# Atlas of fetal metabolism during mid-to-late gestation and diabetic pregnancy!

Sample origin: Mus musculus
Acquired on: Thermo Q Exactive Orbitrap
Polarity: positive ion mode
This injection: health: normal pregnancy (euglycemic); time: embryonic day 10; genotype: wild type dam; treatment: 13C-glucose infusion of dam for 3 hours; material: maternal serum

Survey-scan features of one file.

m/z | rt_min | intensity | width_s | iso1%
180.903 | 18.09 | 2.3e4 | 76 | -
289.933 | 18.09 | 1.6e4 | 207 | -
454.812 | 18.09 | 9.5e3 | 79 | -
235.116 | 18.09 | 4.8e3 | 291 | -
440.835 | 18.09 | 4.8e3 | 61 | -
538.795 | 18.09 | 4.7e3 | 61 | -
377.995 | 18.09 | 4.6e3 | 40 | -
224.062 | 18.09 | 4.3e3 | 40 | -
181.122 | 18.09 | 3.7e3 | 36 | -
168.945 | 18.15 | 1.1e5 | 173 | -
234.917 | 18.15 | 3.0e4 | 130 | -
142.026 | 18.15 | 2.4e4 | 101 | -
218.042 | 18.15 | 1.7e4 | 87 | -
274.935 | 18.15 | 1.2e4 | 137 | -
318.899 | 18.15 | 8.1e3 | 126 | -
288.195 | 18.15 | 3.7e3 | 43 | -
128.953 | 18.21 | 1.9e5 | 317 | -
212.129 | 18.21 | 3.1e4 | 47 | -
290.917 | 18.21 | 9.5e3 | 165 | -
250.932 | 18.21 | 8.7e3 | 224 | -
106.972 | 18.21 | 8.5e3 | 304 | -
226.903 | 18.21 | 4.9e3 | 79 | -
111.080 | 18.21 | 4.1e3 | 25 | -
221.073 | 18.21 | 4.0e3 | 50 | -
212.105 | 18.27 | 2.2e4 | 94 | -
390.875 | 18.27 | 1.5e4 | 175 | -
391.909 | 18.27 | 4.8e3 | 94 | -
528.827 | 18.27 | 4.8e3 | 86 | -
110.060 | 18.27 | 4.2e3 | 105 | -
116.107 | 18.27 | 3.9e3 | 61 | -
212.177 | 18.33 | 2.8e4 | 51 | -
296.917 | 18.33 | 1.7e4 | 119 | -
180.963 | 18.33 | 1.0e4 | 193 | -
358.917 | 18.33 | 6.0e3 | 94 | -
118.072 | 18.33 | 5.7e3 | 214 | -
328.909 | 18.33 | 5.6e3 | 186 | -
224.127 | 18.33 | 5.3e3 | 315 | -
163.075 | 18.33 | 4.5e3 | 69 | -
248.169 | 18.33 | 3.6e3 | 51 | -
212.062 | 18.39 | 3.3e4 | 76 | -
